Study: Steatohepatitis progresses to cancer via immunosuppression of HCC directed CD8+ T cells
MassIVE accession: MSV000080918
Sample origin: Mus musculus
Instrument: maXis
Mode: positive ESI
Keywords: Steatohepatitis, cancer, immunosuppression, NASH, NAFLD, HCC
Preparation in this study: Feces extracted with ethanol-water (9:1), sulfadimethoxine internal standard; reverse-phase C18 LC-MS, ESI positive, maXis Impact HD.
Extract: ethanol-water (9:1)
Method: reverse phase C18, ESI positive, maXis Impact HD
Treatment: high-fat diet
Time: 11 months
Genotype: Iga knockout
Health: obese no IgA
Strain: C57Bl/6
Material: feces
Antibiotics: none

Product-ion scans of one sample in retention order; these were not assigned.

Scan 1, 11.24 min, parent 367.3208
365.305 16
367.320 100

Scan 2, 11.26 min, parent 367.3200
365.305 20
367.320 100

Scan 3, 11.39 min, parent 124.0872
123.055 7
123.091 12
124.040 52
124.064 5
124.087 100

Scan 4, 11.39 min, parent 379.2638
76.076 2
199.154 2
254.076 2
260.040 2
263.033 2
331.961 3
338.271 3
340.290 3
363.317 2
377.197 5
377.260 7
377.305 44
377.346 5
379.265 100

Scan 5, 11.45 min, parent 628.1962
91.056 9
167.059 10
168.046 8
223.065 54
225.044 41
226.043 13
265.018 10
267.005 10
281.052 19
285.013 37
297.086 12
299.064 29
341.026 12
355.074 60
356.065 16
357.077 11
359.028 12
371.103 100
372.101 24
445.061 9
445.122 12
446.133 8
613.517 9
625.391 12
625.491 12
625.546 11
626.479 12
626.569 9

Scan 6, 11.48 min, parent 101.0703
79.997 11
89.002 10
98.006 29
101.070 100

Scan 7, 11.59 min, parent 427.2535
81.067 5
164.985 12
179.002 11
180.005 5
180.980 8
182.994 6
194.991 7
196.979 8
197.011 18
197.981 4
198.992 10
213.008 17
214.008 4
214.990 9
229.005 11
230.007 4
231.002 5
232.999 4
247.063 6
263.055 3
265.066 5
279.088 11
281.070 7
295.083 6
425.291 8
425.336 4
425.382 4
427.251 100

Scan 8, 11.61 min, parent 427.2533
116.125 3
145.104 4
164.987 9
165.986 4
179.001 18
180.985 8
183.012 3
194.999 15
196.982 6
197.014 17
198.010 6
198.992 7
210.993 10
213.009 14
214.005 3
214.990 8
216.996 7
229.003 11
233.005 3
247.068 4
265.077 9
268.297 3
281.067 6
283.069 6
295.087 3
299.098 3
348.190 3
427.252 100

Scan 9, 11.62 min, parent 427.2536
163.152 6
164.986 17
179.003 21
179.994 3
180.982 15
181.067 3
182.996 5
194.999 19
196.976 6
197.008 10
198.992 10
210.989 5
211.142 4
213.008 13
214.000 4
214.989 5
217.008 5
229.001 14
247.060 5
261.079 4
265.068 3
279.091 4
281.071 8
367.362 3
369.306 5
406.362 4
425.292 9
427.252 100

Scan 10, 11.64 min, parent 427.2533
81.068 7
134.085 9
164.984 9
176.986 9
177.132 9
179.003 37
180.981 11
181.984 8
182.978 10
194.997 41
195.075 10
196.980 8
197.013 38
198.985 14
210.989 7
213.005 18
214.987 14
229.004 18
230.987 8
247.013 13
265.076 17
281.078 17
296.094 12
369.216 7
425.288 14
425.320 16
425.375 9
427.254 100

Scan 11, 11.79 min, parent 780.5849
184.075 100
389.308 14
392.293 6
639.578 4
780.589 8

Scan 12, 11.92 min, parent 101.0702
100.074 30
101.070 100
101.507 6

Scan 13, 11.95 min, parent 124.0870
83.055 1
124.087 100

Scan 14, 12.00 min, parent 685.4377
124.999 2
184.075 36
665.459 2
683.484 2
683.529 1
685.437 100

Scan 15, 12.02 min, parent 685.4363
125.000 1
184.074 30
665.464 2
683.502 2
683.544 2
685.437 100

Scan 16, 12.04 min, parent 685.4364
115.074 1
132.101 1
184.074 26
665.464 3
682.580 1
683.443 1
683.518 2
685.437 100

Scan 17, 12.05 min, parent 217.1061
109.077 8
153.086 12
169.946 7
171.051 8
172.136 11
175.095 9
194.973 10
202.104 6
217.107 100

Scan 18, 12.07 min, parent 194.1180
133.079 5
135.043 22
136.035 6
147.093 8
168.082 9
177.060 11
194.119 100

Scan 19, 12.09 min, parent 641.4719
118.085 5
173.131 2
180.145 2
207.147 2
264.276 8
275.160 2
278.230 2
282.285 3
300.292 7
305.249 4
358.823 2
363.252 3
384.335 3
496.443 2
541.392 2
543.459 4
575.544 2
595.329 2
605.602 5
622.607 12
623.615 6
624.467 3
626.633 2
638.463 2
638.516 12
639.468 11
639.534 7
641.477 100

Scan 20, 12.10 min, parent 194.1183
115.054 10
120.078 10
135.040 19
137.054 7
162.092 6
177.091 10
194.119 100

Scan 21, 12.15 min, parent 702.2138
184.074 53
207.032 14
223.067 34
224.064 12
225.044 44
281.052 23
285.012 48
297.086 15
298.093 14
299.062 46
300.061 12
341.018 17
355.076 63
356.074 25
357.073 13
359.027 35
360.024 15
371.101 100
372.098 29
373.100 24
429.089 33
430.092 12
445.119 54
446.119 32
698.425 12
698.497 14
699.515 33
700.526 25

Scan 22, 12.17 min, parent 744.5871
125.000 5
184.074 100
605.553 16
606.558 6
740.573 4
741.569 9
742.553 6
744.590 30

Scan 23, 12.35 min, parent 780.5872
86.095 7
125.001 10
133.101 3
173.136 4
184.073 100
185.073 5
185.134 3
186.080 4
187.083 4
264.266 3
289.289 4
358.316 4
361.279 8
362.281 4
385.275 5
389.308 21
392.300 4
421.329 3
639.577 8
641.569 3
778.552 4
780.578 19

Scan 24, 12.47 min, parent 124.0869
123.092 9
123.961 2
124.039 13
124.087 100

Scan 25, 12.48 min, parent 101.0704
100.038 5
101.039 5
101.069 100

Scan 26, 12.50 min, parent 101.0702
100.076 23
101.070 100

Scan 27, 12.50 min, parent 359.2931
121.081 4
184.112 4
193.164 4
203.081 5
223.094 3
239.152 3
265.245 3
271.088 4
276.271 4
277.217 3
282.185 7
295.704 6
313.147 3
357.293 5
359.297 100

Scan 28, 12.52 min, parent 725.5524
118.084 5
141.992 2
142.026 3
146.982 10
184.075 35
185.080 4
186.078 5
328.316 2
542.488 32
543.499 10
544.506 4
552.518 2
582.544 27
583.551 8
584.557 3
585.505 5
666.424 2
666.482 42
667.489 12
668.500 2
685.436 20
686.443 11
687.443 4
721.583 7
722.572 5
722.644 3
723.557 22
725.561 100

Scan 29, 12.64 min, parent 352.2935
98.980 4
131.081 5
144.083 5
150.074 4
163.114 6
176.143 7
184.073 100
221.108 4
239.245 8
243.117 4
250.120 6
252.058 8
254.133 7
257.264 5
264.194 6
264.268 58
265.276 7
270.182 5
271.146 3
274.952 4
284.187 4
305.146 5
318.123 7
343.291 28
350.303 5

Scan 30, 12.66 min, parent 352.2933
86.094 7
109.097 4
114.063 4
124.993 4
144.079 5
165.810 5
184.074 100
185.076 11
191.044 4
193.180 6
199.111 3
221.100 5
239.237 5
256.265 7
264.268 60
265.276 7
266.193 4
281.087 4
338.714 6
343.286 8
350.281 6

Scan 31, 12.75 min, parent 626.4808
110.033 5
115.085 24
179.101 4
183.141 4
275.169 5
281.051 4
281.190 4
307.262 7
316.197 6
318.221 6
346.255 14
348.268 4
365.315 16
366.302 12
369.326 5
379.223 4
383.332 5
384.330 5
461.319 4
563.471 4
605.621 4
609.479 5
621.186 4
623.466 13
623.537 4
624.455 5
624.611 4
626.478 100

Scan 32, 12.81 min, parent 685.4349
145.101 1
184.052 2
184.075 5
201.982 2
229.035 2
293.152 2
298.155 2
303.017 1
307.258 3
321.254 2
336.256 2
347.237 2
354.251 1
368.278 1
377.263 2
489.139 2
515.348 2
552.309 2
573.526 2
615.497 2
670.418 2
671.258 1
681.548 2
682.513 5
682.584 4
683.415 2
683.516 12
685.439 100

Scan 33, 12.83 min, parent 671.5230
96.084 2
194.128 2
207.137 3
249.153 3
263.165 6
275.166 2
347.255 2
357.213 2
365.279 3
418.385 2
506.326 2
610.451 3
650.639 2
667.480 2
668.451 3
668.497 5
668.569 2
668.652 2
669.507 60
669.584 3
669.991 2
671.521 100

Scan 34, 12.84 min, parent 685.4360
106.067 1
117.056 1
137.137 1
164.011 1
174.126 1
176.148 1
184.070 3
202.085 1
205.041 1
216.177 1
280.162 1
339.293 1
374.265 1
419.228 1
422.378 1
441.211 1
477.269 1
479.278 1
513.963 1
547.480 1
572.507 1
608.395 1
666.467 2
682.530 3
682.662 1
683.410 1
683.551 8
685.436 100

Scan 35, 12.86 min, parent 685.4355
87.049 1
117.095 2
125.122 1
137.132 1
184.073 2
224.170 1
337.370 1
361.231 1
496.274 1
553.343 1
595.640 1
611.568 1
616.495 1
617.545 1
622.554 1
659.435 1
665.463 1
667.479 1
669.517 2
681.504 4
681.581 1
682.460 2
682.513 3
682.546 3
683.450 1
683.511 7
683.552 5
685.437 100

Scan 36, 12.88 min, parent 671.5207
123.078 1
132.104 3
147.112 1
194.130 1
195.132 1
202.074 2
233.150 2
257.249 1
261.234 1
263.107 1
263.162 6
289.176 1
307.189 4
311.274 1
347.166 1
347.250 4
349.187 1
364.261 2
414.345 1
627.579 1
652.607 1
668.492 6
668.657 2
669.405 2
669.443 4
669.507 36
669.977 2
671.522 100

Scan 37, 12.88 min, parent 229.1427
130.042 7
142.993 11
145.961 11
148.085 10
174.026 9
186.984 4
188.092 9
190.115 7
229.143 100

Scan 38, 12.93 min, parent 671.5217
161.093 2
165.947 2
189.109 2
207.137 4
249.151 2
263.166 4
277.216 4
282.280 3
293.176 3
307.189 2
308.202 2
322.270 2
346.252 3
347.259 3
348.258 5
355.267 2
364.253 2
518.436 2
625.489 2
668.488 6
668.571 3
668.651 2
669.298 2
669.408 4
669.510 39
669.607 4
669.963 4
671.523 100

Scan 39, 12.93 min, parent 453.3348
133.086 3
157.083 3
187.036 49
188.036 8
205.057 3
239.166 6
280.211 3
321.194 3
327.041 2
377.191 4
383.301 4
450.330 2
451.029 3
451.172 3
451.298 3
453.334 100

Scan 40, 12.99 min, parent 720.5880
117.100 4
146.978 3
153.090 3
184.073 100
185.076 5
318.889 4
359.256 4
383.135 3
542.495 8
575.407 3
581.485 3
583.525 4
663.437 3
666.487 15
685.435 4
718.576 10
718.645 4
720.593 50

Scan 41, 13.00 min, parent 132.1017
86.095 76
97.514 13
108.516 27
132.102 100

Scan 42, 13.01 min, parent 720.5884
75.041 4
86.094 5
124.998 10
129.056 3
184.074 100
185.079 14
248.212 3
292.311 3
299.267 4
359.261 3
430.379 4
495.315 3
496.328 3
542.486 9
543.463 4
599.315 5
666.485 12
685.439 5
717.566 4
718.518 6
718.576 9
720.593 43

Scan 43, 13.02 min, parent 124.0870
123.095 8
123.964 8
124.036 29
124.086 100

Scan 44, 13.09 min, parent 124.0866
123.090 7
123.966 3
124.038 22
124.087 100

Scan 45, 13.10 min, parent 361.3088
153.066 13
161.982 7
168.871 6
173.122 8
195.065 9
274.047 5
310.194 10
316.203 12
317.207 11
328.288 9
359.209 17
359.245 9
361.310 100

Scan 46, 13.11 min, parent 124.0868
80.048 2
124.086 100

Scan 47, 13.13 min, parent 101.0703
89.004 4
101.070 100

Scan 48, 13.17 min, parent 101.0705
100.090 8
100.112 5
101.070 100

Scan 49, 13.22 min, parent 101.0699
100.080 9
101.070 100

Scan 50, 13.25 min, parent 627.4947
115.083 3
151.111 5
151.139 4
152.083 6
153.944 5
214.165 3
217.197 2
303.186 4
307.204 3
308.269 3
316.195 5
322.097 3
349.209 5
364.241 4
391.329 4
413.371 3
429.349 4
446.436 4
490.902 4
502.503 3
545.522 3
558.398 3
611.493 12
612.493 3
624.477 4
625.480 12
625.557 8
627.494 100

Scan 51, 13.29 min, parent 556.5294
80.989 7
163.150 5
239.230 4
250.264 4
252.264 10
254.246 5
256.260 8
264.271 40
265.271 8
270.282 5
282.228 4
282.277 26
283.289 3
284.294 6
300.293 15
301.299 5
302.300 3
318.306 10
417.361 4
518.501 3
520.511 8
522.469 4
522.502 5
536.500 23
537.503 7
538.521 44
539.520 19
556.526 100
